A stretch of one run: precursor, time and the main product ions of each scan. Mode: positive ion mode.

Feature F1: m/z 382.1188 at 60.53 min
105.0339 / 1.000; 249.0659 / 0.877; 134.0602 / 0.404; 382.1184 / 0.299; 364.1078 / 0.113
250.0695 / 0.084; 338.1284 / 0.051; 106.0373 / 0.035; 95.0497 / 0.030; 106.0656 / 0.026
233.0711 / 0.018; 135.0635 / 0.017; 77.0393 / 0.016; 365.1114 / 0.014

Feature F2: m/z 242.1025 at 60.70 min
210.0763 / 1.000; 200.1341 / 0.238; 225.0664 / 0.076; 199.1310 / 0.063; 211.0797 / 0.062
183.1381 / 0.031; 71.0864 / 0.019; 123.0807 / 0.018; 130.1593 / 0.016; 201.1367 / 0.016
159.1169 / 0.015; 200.2377 / 0.014; 121.1016 / 0.012; 109.1017 / 0.011

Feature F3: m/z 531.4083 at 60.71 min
105.0009 / 1.000; 73.0291 / 0.169; 57.0707 / 0.107; 71.0863 / 0.105; 85.1018 / 0.073
77.0062 / 0.054; 69.0706 / 0.054; 97.1017 / 0.043; 83.0862 / 0.026; 58.9958 / 0.024
111.1173 / 0.020; 106.0042 / 0.019; 89.0062 / 0.017; 55.0187 / 0.014

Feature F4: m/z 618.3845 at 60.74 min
618.3843 / 1.000; 547.3466 / 0.503; 501.3415 / 0.117; 476.3102 / 0.095; 548.3498 / 0.094
430.3051 / 0.066; 86.0971 / 0.047; 95.0861 / 0.028; 109.1017 / 0.023; 478.2292 / 0.023
407.1919 / 0.020; 81.0707 / 0.020; 296.1582 / 0.019; 59.0500 / 0.019

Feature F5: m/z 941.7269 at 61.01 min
191.1069 / 1.000; 105.0010 / 0.755; 393.3155 / 0.568; 411.3267 / 0.425; 173.0964 / 0.270
175.1120 / 0.213; 69.0707 / 0.190; 215.1433 / 0.136; 323.2372 / 0.110; 73.0292 / 0.084
213.1273 / 0.069; 71.0863 / 0.066; 83.0862 / 0.059; 394.3195 / 0.056

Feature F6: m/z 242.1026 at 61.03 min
210.0764 / 1.000; 200.1341 / 0.192; 225.0661 / 0.095; 211.0801 / 0.063; 199.1305 / 0.058
113.0602 / 0.030; 201.1364 / 0.026; 200.2012 / 0.024; 121.1018 / 0.024; 130.1594 / 0.024
95.0862 / 0.023; 109.1018 / 0.015; 183.1382 / 0.014; 71.0863 / 0.013

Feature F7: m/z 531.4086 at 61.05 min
105.0011 / 1.000; 73.0293 / 0.186; 71.0864 / 0.102; 57.0708 / 0.097; 85.1019 / 0.066
77.0064 / 0.059; 69.0707 / 0.054; 97.1019 / 0.052; 83.0863 / 0.037; 111.1174 / 0.026
531.4060 / 0.022; 58.9959 / 0.020; 89.0063 / 0.016; 115.0219 / 0.013

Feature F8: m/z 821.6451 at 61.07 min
191.1069 / 1.000; 393.3157 / 0.557; 411.3266 / 0.511; 173.0964 / 0.253; 175.1121 / 0.181
69.0707 / 0.157; 215.1433 / 0.127; 213.1276 / 0.072; 394.3195 / 0.069; 83.0862 / 0.067
412.3302 / 0.058; 231.1383 / 0.050; 323.2364 / 0.048; 192.1101 / 0.046

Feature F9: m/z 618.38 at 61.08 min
618.3843 / 1.000; 547.3469 / 0.580; 476.3108 / 0.169; 548.3507 / 0.095; 501.3414 / 0.082
95.0861 / 0.068; 430.3046 / 0.066; 83.0862 / 0.025; 81.0706 / 0.024; 59.0500 / 0.023
529.3370 / 0.020; 111.0807 / 0.019; 86.0971 / 0.018; 109.1017 / 0.018

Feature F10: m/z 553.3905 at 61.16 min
313.1807 / 1.000; 59.0612 / 0.156; 86.0971 / 0.108; 314.1844 / 0.082; 299.1102 / 0.081
69.0707 / 0.060; 348.3253 / 0.051; 95.0861 / 0.034; 263.1986 / 0.031; 123.1171 / 0.030
277.2523 / 0.029; 72.0816 / 0.029; 553.3871 / 0.028; 109.1015 / 0.028

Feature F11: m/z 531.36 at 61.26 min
105.0010 / 1.000; 73.0292 / 0.183; 71.0863 / 0.111; 57.0708 / 0.104; 85.1019 / 0.077
77.0063 / 0.057; 97.1017 / 0.048; 69.0707 / 0.048; 83.0862 / 0.034; 111.1173 / 0.027
58.9959 / 0.022; 531.3580 / 0.022; 115.0217 / 0.017; 89.0062 / 0.016

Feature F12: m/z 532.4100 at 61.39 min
105.0010 / 1.000; 73.0292 / 0.189; 57.0708 / 0.118; 71.0863 / 0.115; 85.1019 / 0.073
97.1018 / 0.064; 69.0707 / 0.056; 77.0063 / 0.053; 115.0216 / 0.052; 106.0042 / 0.052
89.0062 / 0.050; 143.0163 / 0.043; 106.9967 / 0.039; 55.0187 / 0.035

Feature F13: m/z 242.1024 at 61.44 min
210.0763 / 1.000; 200.1340 / 0.161; 225.0661 / 0.109; 211.0797 / 0.049; 199.1308 / 0.044
109.1014 / 0.038; 123.0807 / 0.036; 201.1364 / 0.035; 95.0862 / 0.034; 113.0600 / 0.033
121.1016 / 0.021; 57.0708 / 0.020; 123.1171 / 0.019; 130.1592 / 0.018

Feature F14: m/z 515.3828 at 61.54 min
515.3828 / 1.000; 416.3144 / 0.174; 140.0684 / 0.150; 417.3181 / 0.023; 398.3036 / 0.022
143.0165 / 0.021; 55.0187 / 0.021; 89.0062 / 0.020; 115.0217 / 0.020; 298.2507 / 0.015
95.0861 / 0.008; 402.2980 / 0.006

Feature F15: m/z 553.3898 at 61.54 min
313.1808 / 1.000; 59.0613 / 0.282; 60.0816 / 0.135; 314.1836 / 0.085; 60.0564 / 0.075
86.0971 / 0.075; 109.1016 / 0.042; 123.1172 / 0.042; 72.0816 / 0.029; 95.0862 / 0.029
263.1983 / 0.028; 123.0809 / 0.026; 83.0863 / 0.024; 312.1717 / 0.024

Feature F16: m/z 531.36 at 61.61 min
105.0010 / 1.000; 73.0292 / 0.173; 71.0863 / 0.114; 57.0708 / 0.097; 85.1019 / 0.078
69.0707 / 0.054; 77.0063 / 0.051; 97.1018 / 0.047; 83.0862 / 0.032; 111.1173 / 0.025
58.9959 / 0.024; 531.3572 / 0.022; 89.0062 / 0.020; 115.0217 / 0.020

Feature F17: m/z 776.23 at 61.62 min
355.0697 / 1.000; 285.0100 / 0.768; 73.0476 / 0.679; 359.0284 / 0.576; 299.0622 / 0.539
91.0580 / 0.428; 223.0639 / 0.380; 281.0518 / 0.334; 149.0451 / 0.260; 341.0179 / 0.244
225.0433 / 0.185; 268.9784 / 0.177; 356.0703 / 0.167; 167.0558 / 0.155

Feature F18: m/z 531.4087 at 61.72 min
105.0010 / 1.000; 73.0292 / 0.180; 71.0863 / 0.109; 57.0708 / 0.107; 85.1019 / 0.076
77.0063 / 0.056; 69.0707 / 0.055; 97.1018 / 0.049; 83.0863 / 0.033; 58.9959 / 0.029
89.0062 / 0.026; 115.0216 / 0.025; 111.1173 / 0.023; 55.0187 / 0.022

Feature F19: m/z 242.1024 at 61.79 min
210.0763 / 1.000; 200.1342 / 0.112; 225.0662 / 0.102; 211.0798 / 0.098; 123.0807 / 0.035
109.1018 / 0.031; 200.2008 / 0.027; 183.1018 / 0.024; 95.0862 / 0.023; 113.0601 / 0.023
225.1122 / 0.022; 81.0707 / 0.021; 97.0652 / 0.020; 76.1040 / 0.020

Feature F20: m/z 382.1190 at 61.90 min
105.0340 / 1.000; 249.0660 / 0.855; 134.0602 / 0.369; 382.1186 / 0.294; 364.1079 / 0.108
250.0694 / 0.094; 340.3571 / 0.068; 338.1284 / 0.049; 106.0373 / 0.041; 95.0498 / 0.025
106.0656 / 0.023; 365.1115 / 0.016; 135.0635 / 0.016; 109.1015 / 0.015

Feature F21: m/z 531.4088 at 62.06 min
105.0010 / 1.000; 73.0292 / 0.166; 71.0863 / 0.122; 57.0708 / 0.108; 85.1019 / 0.073
69.0707 / 0.062; 77.0063 / 0.052; 97.1018 / 0.050; 83.0862 / 0.027; 111.1173 / 0.024
89.0062 / 0.023; 58.9959 / 0.022; 143.0164 / 0.019; 115.0216 / 0.018

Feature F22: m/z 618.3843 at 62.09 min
618.3844 / 1.000; 547.3471 / 0.515; 501.3429 / 0.105; 430.3037 / 0.076; 476.3119 / 0.049
548.3512 / 0.043; 81.0706 / 0.040; 409.1469 / 0.031; 577.3375 / 0.029; 480.3023 / 0.028
240.9591 / 0.027; 478.2285 / 0.027; 97.0655 / 0.025; 538.7393 / 0.025

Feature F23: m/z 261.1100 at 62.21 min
261.1101 / 1.000; 123.0808 / 0.068; 97.0655 / 0.054; 58.0265 / 0.048; 93.0227 / 0.046

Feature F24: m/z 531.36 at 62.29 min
105.0009 / 1.000; 73.0292 / 0.161; 57.0707 / 0.114; 71.0863 / 0.108; 85.1018 / 0.072
69.0706 / 0.062; 97.1017 / 0.048; 77.0063 / 0.048; 418.3298 / 0.044; 111.1172 / 0.028
83.0861 / 0.028; 55.0187 / 0.024; 154.0840 / 0.021; 89.0062 / 0.020

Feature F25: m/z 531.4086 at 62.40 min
105.0010 / 1.000; 531.4133 / 0.496; 73.0292 / 0.159; 418.3302 / 0.122; 57.0708 / 0.109
71.0863 / 0.106; 69.0707 / 0.064; 154.0840 / 0.062; 85.1019 / 0.062; 77.0063 / 0.056
97.1017 / 0.045; 417.3177 / 0.026; 111.1173 / 0.026; 83.0863 / 0.024

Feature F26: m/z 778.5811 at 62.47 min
778.5800 / 1.000; 273.1672 / 0.177; 59.0500 / 0.081; 496.3255 / 0.069; 348.2883 / 0.065
449.7321 / 0.045; 184.0730 / 0.044; 97.0653 / 0.044; 286.6837 / 0.043; 527.9459 / 0.042
105.0338 / 0.042; 104.0745 / 0.042; 308.8846 / 0.040; 654.4839 / 0.039

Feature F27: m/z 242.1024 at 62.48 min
210.0762 / 1.000; 225.0662 / 0.088; 200.1343 / 0.084; 211.0797 / 0.075; 71.0864 / 0.037
57.0708 / 0.022; 93.1306 / 0.020; 149.8884 / 0.018; 200.2014 / 0.017

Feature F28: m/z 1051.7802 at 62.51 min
545.3718 / 1.000; 507.4164 / 0.827; 529.3979 / 0.302; 508.4198 / 0.295; 546.3756 / 0.146
530.4011 / 0.121; 1013.8238 / 0.098; 509.4261 / 0.084; 544.4175 / 0.076; 543.4127 / 0.068
531.4073 / 0.060; 756.5994 / 0.060; 1014.8263 / 0.040; 1035.8027 / 0.024

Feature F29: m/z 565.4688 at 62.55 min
59.0612 / 1.000; 120.9957 / 0.279; 102.9854 / 0.150; 60.0565 / 0.080; 60.0816 / 0.055
376.3210 / 0.018; 348.3253 / 0.014; 95.0862 / 0.013; 122.9915 / 0.011; 85.1019 / 0.011
237.2576 / 0.011; 71.0862 / 0.011; 86.0971 / 0.010

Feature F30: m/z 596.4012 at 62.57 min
72.0816 / 1.000; 529.3981 / 0.664; 86.0971 / 0.471; 341.2437 / 0.271; 323.2324 / 0.197
224.1644 / 0.186; 242.1760 / 0.185; 295.2383 / 0.153; 185.1651 / 0.146; 161.0923 / 0.143
185.1288 / 0.135; 213.1603 / 0.113; 88.1128 / 0.099; 196.1698 / 0.052

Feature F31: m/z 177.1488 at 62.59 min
59.0500 / 1.000; 149.0236 / 0.114

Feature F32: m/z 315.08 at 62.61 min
91.0548 / 1.000; 149.0235 / 0.715; 92.0581 / 0.592; 150.0267 / 0.181; 312.2921 / 0.165
310.2607 / 0.141; 205.8081 / 0.132; 194.2318 / 0.131; 266.9266 / 0.129; 251.1682 / 0.124
54.0549 / 0.121; 65.9161 / 0.116; 63.9551 / 0.107

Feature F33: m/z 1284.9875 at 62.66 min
778.5805 / 1.000; 529.3981 / 0.236; 779.5837 / 0.230; 530.4022 / 0.038; 416.3146 / 0.015

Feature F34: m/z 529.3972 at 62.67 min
529.3980 / 1.000; 416.3143 / 0.252; 154.0840 / 0.189; 417.3176 / 0.048; 398.3037 / 0.023
298.2509 / 0.017; 155.0875 / 0.007

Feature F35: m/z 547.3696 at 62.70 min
120.9957 / 1.000; 547.3743 / 0.912; 102.9854 / 0.373; 449.8043 / 0.140; 477.1640 / 0.131
464.9291 / 0.125; 412.8179 / 0.105; 236.0511 / 0.100; 333.0847 / 0.098; 389.0245 / 0.096
198.9130 / 0.096; 214.1390 / 0.096; 209.9970 / 0.091; 437.2738 / 0.091

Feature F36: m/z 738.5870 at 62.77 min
276.2687 / 1.000; 259.2422 / 0.138; 231.1205 / 0.133; 300.2897 / 0.113; 294.2794 / 0.053
277.2718 / 0.052; 233.0785 / 0.042; 147.1167 / 0.042; 529.3986 / 0.040; 560.5397 / 0.039
247.2420 / 0.038; 107.0859 / 0.034; 56.0503 / 0.033; 429.3835 / 0.032

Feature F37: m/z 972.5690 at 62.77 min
210.0762 / 1.000; 225.0659 / 0.313; 529.3999 / 0.244; 348.3253 / 0.170; 376.3196 / 0.076
277.2533 / 0.069; 242.1022 / 0.067; 647.2697 / 0.060; 394.3307 / 0.058; 95.0860 / 0.056
86.0971 / 0.053; 792.4570 / 0.051; 530.4015 / 0.046; 602.0352 / 0.044

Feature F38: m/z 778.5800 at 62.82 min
778.5800 / 1.000; 273.1673 / 0.332; 271.1515 / 0.089; 529.3979 / 0.033; 496.3229 / 0.030
661.3897 / 0.027; 475.9003 / 0.025; 745.2614 / 0.024; 249.0087 / 0.024; 744.4409 / 0.023
184.1694 / 0.022; 625.2734 / 0.022; 386.8828 / 0.022; 458.5560 / 0.021

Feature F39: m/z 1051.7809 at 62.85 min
545.3713 / 1.000; 507.4165 / 0.514; 508.4200 / 0.186; 529.3983 / 0.142; 546.3746 / 0.127
1013.8248 / 0.078; 1014.8297 / 0.053; 530.4026 / 0.045; 509.4235 / 0.040; 1035.8071 / 0.035
1015.8358 / 0.026; 1036.8118 / 0.023; 756.6003 / 0.021; 531.4070 / 0.013

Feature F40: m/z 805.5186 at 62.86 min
529.3979 / 1.000; 530.4015 / 0.147; 416.3143 / 0.115; 154.0839 / 0.080; 299.1104 / 0.078
299.1828 / 0.017; 647.2313 / 0.014; 449.4313 / 0.014; 383.3868 / 0.014; 504.8578 / 0.013
417.3179 / 0.012; 525.1505 / 0.011; 308.2567 / 0.011; 501.3853 / 0.011

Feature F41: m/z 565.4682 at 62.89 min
59.0613 / 1.000; 120.9957 / 0.337; 102.9853 / 0.136; 60.0817 / 0.098; 60.0565 / 0.068
348.3260 / 0.033; 460.6995 / 0.021; 109.1018 / 0.020; 199.1305 / 0.019; 57.0707 / 0.019
335.9583 / 0.019; 439.8169 / 0.019; 69.0706 / 0.019; 121.9993 / 0.018

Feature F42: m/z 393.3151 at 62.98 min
268.1824 / 1.000; 393.3155 / 0.958; 69.0707 / 0.278; 375.3044 / 0.208; 269.1865 / 0.126
267.1748 / 0.098; 83.0862 / 0.079; 109.1016 / 0.074; 149.0234 / 0.070; 249.1641 / 0.052
95.0861 / 0.049; 199.1116 / 0.046; 211.1483 / 0.041; 150.0269 / 0.039

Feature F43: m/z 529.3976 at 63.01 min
529.3980 / 1.000; 416.3143 / 0.237; 154.0840 / 0.157; 417.3177 / 0.044; 298.2508 / 0.020
398.3033 / 0.017

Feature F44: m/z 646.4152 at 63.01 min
646.4155 / 1.000; 575.3782 / 0.502; 140.0683 / 0.183; 504.3416 / 0.156; 529.3731 / 0.115
576.3818 / 0.085; 394.4683 / 0.026; 458.3348 / 0.026; 477.7520 / 0.025; 404.2900 / 0.025
377.6511 / 0.025; 109.1015 / 0.024; 367.9602 / 0.024; 157.1847 / 0.024

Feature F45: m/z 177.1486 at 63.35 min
59.0500 / 1.000; 149.0236 / 0.107; 60.0534 / 0.017; 53.0031 / 0.012

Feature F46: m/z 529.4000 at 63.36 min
529.3980 / 1.000; 416.3144 / 0.242; 154.0840 / 0.178; 417.3177 / 0.048; 398.3042 / 0.023
298.2509 / 0.015

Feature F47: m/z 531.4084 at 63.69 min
105.0010 / 1.000; 73.0292 / 0.175; 57.0708 / 0.128; 71.0863 / 0.112; 85.1019 / 0.059
531.4061 / 0.057; 69.0707 / 0.055; 77.0063 / 0.054; 97.1018 / 0.051; 83.0863 / 0.029
417.3176 / 0.026; 58.9958 / 0.024; 111.1174 / 0.022; 55.0187 / 0.021

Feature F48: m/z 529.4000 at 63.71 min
529.3981 / 1.000; 416.3144 / 0.249; 154.0841 / 0.173; 417.3183 / 0.045; 298.2512 / 0.018
398.3033 / 0.018; 155.0873 / 0.007; 448.9963 / 0.005

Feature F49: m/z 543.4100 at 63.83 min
543.4131 / 1.000; 430.3293 / 0.184; 154.0840 / 0.181; 449.2742 / 0.047; 278.7633 / 0.040
480.6844 / 0.037; 60.9802 / 0.035; 541.2952 / 0.034; 200.1915 / 0.033; 253.8879 / 0.032
287.1614 / 0.031; 399.2337 / 0.031; 177.8660 / 0.031; 58.0545 / 0.028

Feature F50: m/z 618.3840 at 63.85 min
618.3842 / 1.000; 547.3462 / 0.550; 476.3098 / 0.148; 501.3431 / 0.064; 548.3495 / 0.051
430.3037 / 0.048; 478.2268 / 0.041; 312.2878 / 0.034; 97.0655 / 0.031; 284.9207 / 0.029
184.1637 / 0.029; 59.0501 / 0.028; 67.9844 / 0.027; 50.8991 / 0.026

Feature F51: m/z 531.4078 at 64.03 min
105.0009 / 1.000; 73.0292 / 0.166; 71.0863 / 0.116; 57.0707 / 0.109; 85.1018 / 0.073
69.0707 / 0.055; 77.0063 / 0.049; 531.4059 / 0.047; 97.1017 / 0.044; 83.0862 / 0.034
111.1173 / 0.032; 417.3168 / 0.027; 154.0838 / 0.022; 58.9959 / 0.019

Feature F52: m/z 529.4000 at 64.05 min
529.3977 / 1.000; 416.3141 / 0.259; 154.0840 / 0.191; 417.3173 / 0.035; 398.3030 / 0.018
298.2507 / 0.017; 104.1073 / 0.008; 448.7960 / 0.007; 130.1225 / 0.006; 95.0861 / 0.005
349.6988 / 0.005; 399.3069 / 0.005; 130.1270 / 0.005; 508.5584 / 0.005

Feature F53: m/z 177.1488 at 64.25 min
59.0500 / 1.000; 149.0236 / 0.119; 60.0534 / 0.021; 101.0965 / 0.011

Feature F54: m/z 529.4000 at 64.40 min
529.3978 / 1.000; 416.3139 / 0.263; 154.0840 / 0.172; 417.3181 / 0.045; 448.9498 / 0.018
282.2384 / 0.014; 135.1166 / 0.013; 60.9368 / 0.012; 160.0121 / 0.011; 130.0681 / 0.011
137.8441 / 0.010; 54.0231 / 0.008

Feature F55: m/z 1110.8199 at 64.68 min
120.9957 / 1.000; 102.9853 / 0.403; 193.0168 / 0.131; 547.4033 / 0.095; 359.0281 / 0.083
299.0617 / 0.079; 149.0453 / 0.069; 564.4292 / 0.064; 285.0098 / 0.060; 221.0847 / 0.060
239.0954 / 0.056; 225.0432 / 0.048; 531.4088 / 0.046; 211.0271 / 0.044

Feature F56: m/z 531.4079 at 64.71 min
105.0010 / 1.000; 73.0292 / 0.163; 57.0708 / 0.113; 71.0863 / 0.113; 85.1018 / 0.069
69.0707 / 0.055; 77.0063 / 0.051; 97.1018 / 0.047; 83.0863 / 0.029; 111.1173 / 0.022
58.9959 / 0.020; 55.0188 / 0.017; 89.0063 / 0.017; 55.0551 / 0.014

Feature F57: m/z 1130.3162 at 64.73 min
299.0620 / 1.000; 359.0279 / 0.938; 149.0450 / 0.815; 221.0847 / 0.703; 285.0095 / 0.620
225.0430 / 0.619; 355.0696 / 0.613; 239.0950 / 0.580; 281.0511 / 0.481; 91.0580 / 0.382
360.0292 / 0.357; 167.0557 / 0.327; 341.0182 / 0.296; 300.0615 / 0.286

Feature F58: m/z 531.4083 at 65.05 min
105.0010 / 1.000; 73.0292 / 0.188; 71.0864 / 0.117; 57.0708 / 0.109; 85.1019 / 0.071
97.1018 / 0.050; 77.0064 / 0.050; 69.0707 / 0.048; 83.0863 / 0.029; 111.1173 / 0.027
58.9959 / 0.025; 106.0044 / 0.021; 55.0188 / 0.017; 89.0063 / 0.011

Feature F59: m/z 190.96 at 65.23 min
149.9310 / 1.000; 108.9047 / 0.915; 149.0235 / 0.238; 167.9416 / 0.041; 150.0269 / 0.033
106.9050 / 0.025; 147.9313 / 0.015; 190.9575 / 0.015; 148.9347 / 0.015

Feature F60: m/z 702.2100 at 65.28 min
355.0698 / 1.000; 73.0476 / 0.693; 359.0282 / 0.654; 285.0097 / 0.639; 299.0615 / 0.583
223.0636 / 0.463; 91.0580 / 0.348; 341.0173 / 0.337; 281.0512 / 0.302; 149.0450 / 0.241
356.0710 / 0.209; 225.0430 / 0.180; 268.9788 / 0.169; 167.0554 / 0.152

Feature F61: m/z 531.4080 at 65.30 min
105.0010 / 1.000; 106.9968 / 0.297; 73.0292 / 0.218; 106.0043 / 0.138; 71.0863 / 0.136
57.0708 / 0.121; 85.1019 / 0.078; 69.0707 / 0.070; 77.0063 / 0.059; 97.1017 / 0.055
83.0863 / 0.032; 106.0004 / 0.031; 72.0896 / 0.030; 58.0741 / 0.028

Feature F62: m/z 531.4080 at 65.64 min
105.0010 / 1.000; 73.0292 / 0.181; 57.0708 / 0.109; 71.0863 / 0.107; 85.1019 / 0.079
77.0063 / 0.061; 69.0707 / 0.059; 97.1017 / 0.047; 83.0863 / 0.029; 111.1173 / 0.028
58.9959 / 0.024; 55.0188 / 0.019; 106.0043 / 0.012; 89.0062 / 0.012

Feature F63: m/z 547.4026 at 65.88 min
120.9957 / 1.000; 102.9853 / 0.535; 105.0009 / 0.105; 57.0707 / 0.065; 69.0706 / 0.057
73.0291 / 0.032; 74.9906 / 0.028; 71.0863 / 0.027; 85.1017 / 0.024; 193.0169 / 0.023
55.0187 / 0.017; 547.4075 / 0.016; 327.1419 / 0.016; 439.2674 / 0.016

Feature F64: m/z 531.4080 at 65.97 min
105.0009 / 1.000; 73.0292 / 0.177; 71.0863 / 0.113; 57.0708 / 0.087; 85.1018 / 0.069
77.0063 / 0.053; 69.0707 / 0.051; 97.1017 / 0.050; 83.0862 / 0.029; 111.1172 / 0.026
58.9958 / 0.021; 106.0043 / 0.020; 89.0062 / 0.015; 86.9905 / 0.013

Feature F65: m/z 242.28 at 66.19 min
210.0762 / 1.000; 130.1591 / 0.582; 71.0863 / 0.389; 57.0707 / 0.297; 174.9422 / 0.278
211.0794 / 0.139

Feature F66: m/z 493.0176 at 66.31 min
116.0531 / 1.000; 88.0221 / 0.455; 493.0176 / 0.292; 392.0899 / 0.123; 59.9911 / 0.099
72.0815 / 0.042; 400.6565 / 0.038; 117.0568 / 0.037; 76.0529 / 0.032; 179.1898 / 0.029
112.9748 / 0.029; 307.2979 / 0.028; 192.1893 / 0.028; 299.9421 / 0.028

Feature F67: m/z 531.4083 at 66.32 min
105.0010 / 1.000; 73.0292 / 0.157; 57.0708 / 0.115; 71.0863 / 0.109; 85.1018 / 0.060
69.0707 / 0.059; 77.0063 / 0.050; 97.1018 / 0.047; 111.1174 / 0.027; 106.0042 / 0.026
58.9958 / 0.025; 83.0862 / 0.025; 55.0187 / 0.020; 55.0551 / 0.018

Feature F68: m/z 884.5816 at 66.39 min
105.0010 / 1.000; 184.0735 / 0.229; 337.1782 / 0.153; 73.0292 / 0.129; 71.0863 / 0.124
85.1019 / 0.099; 169.0608 / 0.099; 69.0707 / 0.093; 97.1017 / 0.038; 739.6969 / 0.037
509.5833 / 0.029; 676.5106 / 0.029; 371.0303 / 0.029; 568.5922 / 0.027

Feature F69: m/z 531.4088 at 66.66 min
105.0010 / 1.000; 73.0292 / 0.183; 71.0863 / 0.115; 57.0708 / 0.105; 85.1018 / 0.076
97.1017 / 0.053; 69.0707 / 0.051; 77.0063 / 0.050; 111.1173 / 0.030; 83.0862 / 0.029
58.9958 / 0.022; 106.0043 / 0.019; 89.0063 / 0.016; 55.0188 / 0.014

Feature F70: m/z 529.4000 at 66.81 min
529.3978 / 1.000; 416.3140 / 0.199; 154.0840 / 0.128; 271.8893 / 0.020; 449.4521 / 0.020
421.2347 / 0.019; 417.3186 / 0.018; 398.3037 / 0.017; 334.4084 / 0.017; 266.2813 / 0.017
334.2417 / 0.016; 378.8509 / 0.016; 269.3195 / 0.014; 103.0434 / 0.013

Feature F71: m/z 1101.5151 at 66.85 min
749.3240 / 1.000; 731.3130 / 0.354; 531.4081 / 0.236; 750.3277 / 0.222; 548.2087 / 0.100
754.5829 / 0.094; 732.3154 / 0.074; 532.4101 / 0.066; 457.1850 / 0.056; 507.4160 / 0.053
755.5850 / 0.051; 529.3984 / 0.046; 596.4016 / 0.041; 1061.8082 / 0.039

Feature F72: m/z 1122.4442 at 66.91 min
1122.4425 / 1.000; 105.0009 / 0.259; 653.7610 / 0.062; 1099.7811 / 0.059; 135.0842 / 0.052
125.9391 / 0.045

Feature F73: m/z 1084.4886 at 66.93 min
749.3241 / 1.000; 731.3130 / 0.408; 750.3275 / 0.202; 548.2083 / 0.173; 713.3040 / 0.114
313.1808 / 0.106; 732.3167 / 0.101; 662.2441 / 0.057; 714.3062 / 0.056; 546.1931 / 0.047
477.1242 / 0.043; 675.2512 / 0.035; 647.2190 / 0.031; 547.1989 / 0.028

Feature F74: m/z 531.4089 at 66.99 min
105.0009 / 1.000; 73.0291 / 0.172; 71.0863 / 0.113; 57.0707 / 0.103; 85.1018 / 0.069
69.0706 / 0.060; 77.0062 / 0.056; 97.1017 / 0.046; 83.0862 / 0.032; 111.1172 / 0.025
58.9958 / 0.021; 89.0061 / 0.016; 106.0043 / 0.015; 531.4061 / 0.012

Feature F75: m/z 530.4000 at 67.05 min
105.0010 / 1.000; 73.0292 / 0.180; 530.4014 / 0.146; 71.0863 / 0.107; 57.0708 / 0.103
85.1018 / 0.078; 69.0707 / 0.063; 416.3144 / 0.063; 97.1018 / 0.050; 77.0063 / 0.048
154.0840 / 0.047; 417.3172 / 0.028; 83.0862 / 0.026; 111.1172 / 0.022

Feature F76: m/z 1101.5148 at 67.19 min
749.3238 / 1.000; 731.3130 / 0.348; 750.3272 / 0.189; 548.2085 / 0.075; 732.3160 / 0.068
662.2437 / 0.039; 713.3029 / 0.034; 477.1233 / 0.022; 564.2035 / 0.021; 546.1926 / 0.015
675.2502 / 0.015; 663.2509 / 0.014; 647.2198 / 0.013; 530.1966 / 0.011

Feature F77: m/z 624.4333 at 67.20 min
72.0816 / 1.000; 86.0972 / 0.434; 369.2744 / 0.261; 252.1962 / 0.256; 351.2643 / 0.231
161.0924 / 0.177; 270.2068 / 0.172; 323.2687 / 0.140; 185.1650 / 0.127; 224.2010 / 0.093
185.1286 / 0.091; 59.0612 / 0.086; 118.0866 / 0.043; 412.3181 / 0.040

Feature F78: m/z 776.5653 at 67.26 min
776.5651 / 1.000; 184.0735 / 0.465; 95.0861 / 0.134; 496.3241 / 0.128; 81.0706 / 0.108
102.0554 / 0.091; 185.0770 / 0.085; 121.1015 / 0.039; 67.0551 / 0.039; 698.0254 / 0.036
109.1017 / 0.035; 83.0863 / 0.035; 346.2717 / 0.032; 123.1172 / 0.031

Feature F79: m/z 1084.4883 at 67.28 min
749.3242 / 1.000; 731.3138 / 0.423; 750.3276 / 0.201; 548.2091 / 0.154; 732.3165 / 0.079
662.2437 / 0.064; 713.3033 / 0.055; 477.1235 / 0.045; 546.1935 / 0.033; 647.2198 / 0.030
530.1982 / 0.029; 675.2509 / 0.023; 663.2492 / 0.023; 549.2122 / 0.023

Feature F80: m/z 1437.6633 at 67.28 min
749.3237 / 1.000; 731.3131 / 0.313; 750.3268 / 0.211; 548.2087 / 0.070; 732.3159 / 0.070
713.3035 / 0.035; 662.2426 / 0.032; 751.3297 / 0.021; 564.2034 / 0.019; 546.1932 / 0.017
477.1232 / 0.016; 647.2175 / 0.015; 663.2481 / 0.012; 675.2495 / 0.012

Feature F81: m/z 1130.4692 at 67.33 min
390.0902 / 1.000; 388.0746 / 0.877; 389.0825 / 0.792; 424.0966 / 0.696; 387.0671 / 0.573
406.0860 / 0.483; 749.3250 / 0.434; 391.0617 / 0.432; 750.3283 / 0.415; 426.1122 / 0.414
408.1015 / 0.301; 655.1774 / 0.219; 405.0775 / 0.207; 419.0575 / 0.206

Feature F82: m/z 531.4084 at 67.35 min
105.0009 / 1.000; 73.0292 / 0.177; 71.0863 / 0.115; 57.0707 / 0.091; 85.1018 / 0.071
77.0063 / 0.056; 69.0707 / 0.056; 97.1017 / 0.047; 111.1172 / 0.030; 83.0862 / 0.027
58.9958 / 0.024; 106.0042 / 0.016; 89.0062 / 0.014; 86.9906 / 0.011

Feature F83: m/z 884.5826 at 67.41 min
105.0010 / 1.000; 184.0737 / 0.216; 73.0292 / 0.114; 337.1786 / 0.104; 169.0610 / 0.102
85.1019 / 0.076; 69.0707 / 0.075; 71.0863 / 0.074; 97.1019 / 0.069; 77.0064 / 0.056
285.0349 / 0.042; 345.2091 / 0.034; 83.0863 / 0.030; 111.1174 / 0.029

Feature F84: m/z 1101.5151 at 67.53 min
749.3232 / 1.000; 731.3126 / 0.364; 750.3267 / 0.184; 548.2083 / 0.093; 732.3158 / 0.066
662.2422 / 0.043; 713.3024 / 0.032; 564.2031 / 0.023; 477.1225 / 0.020; 546.1924 / 0.017
675.2494 / 0.017; 663.2490 / 0.015; 647.2183 / 0.013; 530.1976 / 0.013

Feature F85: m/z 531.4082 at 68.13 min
105.0009 / 1.000; 73.0291 / 0.148; 57.0707 / 0.117; 71.0863 / 0.107; 130.0206 / 0.029
77.0062 / 0.027; 109.0653 / 0.027; 85.1019 / 0.026; 271.2768 / 0.026; 123.0809 / 0.024
130.0158 / 0.023; 97.1016 / 0.023; 365.8219 / 0.022; 140.1441 / 0.021

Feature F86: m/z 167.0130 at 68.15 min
84.9604 / 1.000; 102.9708 / 0.345; 125.9865 / 0.156; 120.9812 / 0.095; 111.0210 / 0.065
143.9970 / 0.049; 102.0224 / 0.029; 142.9671 / 0.022; 107.0860 / 0.021; 121.1016 / 0.020
125.9644 / 0.018; 73.0655 / 0.018; 139.0520 / 0.015; 149.0235 / 0.015

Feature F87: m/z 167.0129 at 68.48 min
84.9603 / 1.000; 102.9707 / 0.360; 125.9865 / 0.151; 120.9811 / 0.097; 143.9969 / 0.041
111.0210 / 0.037; 125.9644 / 0.016; 107.0860 / 0.016; 142.9670 / 0.016; 149.0235 / 0.014
102.0224 / 0.013; 56.9656 / 0.012; 73.0655 / 0.011; 149.0962 / 0.011

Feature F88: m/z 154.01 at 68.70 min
113.9641 / 1.000; 90.9483 / 0.155; 72.9379 / 0.146; 89.0026 / 0.117; 131.9744 / 0.092
117.9599 / 0.053; 109.1016 / 0.053; 111.9688 / 0.052; 112.9672 / 0.052; 71.9527 / 0.043
93.0705 / 0.040; 95.0861 / 0.039; 98.0078 / 0.038; 135.9703 / 0.038

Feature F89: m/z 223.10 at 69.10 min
149.0234 / 1.000; 141.9587 / 0.423; 113.9640 / 0.363; 177.0547 / 0.119; 159.9692 / 0.102
137.9642 / 0.046; 150.0267 / 0.045; 200.9725 / 0.037; 140.9617 / 0.037; 131.9744 / 0.037
182.9620 / 0.034; 156.9826 / 0.032; 155.9748 / 0.029; 159.9460 / 0.027

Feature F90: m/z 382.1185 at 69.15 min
105.0339 / 1.000; 249.0660 / 0.847; 134.0602 / 0.385; 382.1186 / 0.305; 364.1077 / 0.114
250.0696 / 0.081; 338.1287 / 0.046; 106.0373 / 0.041; 95.0498 / 0.031; 106.0655 / 0.022
77.0393 / 0.021; 233.0709 / 0.020; 365.1111 / 0.020; 135.0635 / 0.014

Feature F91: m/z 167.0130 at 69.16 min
84.9603 / 1.000; 102.9707 / 0.327; 125.9865 / 0.137; 120.9811 / 0.089; 111.0210 / 0.074
143.9969 / 0.046; 142.9670 / 0.028; 149.0235 / 0.028; 125.9644 / 0.027; 107.0859 / 0.025
73.0655 / 0.021; 121.1015 / 0.018; 149.0961 / 0.017; 139.0519 / 0.017

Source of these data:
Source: Aspergillus terreus
Mass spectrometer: Q Exactive
Study: FAC-MS A terreus
Accession: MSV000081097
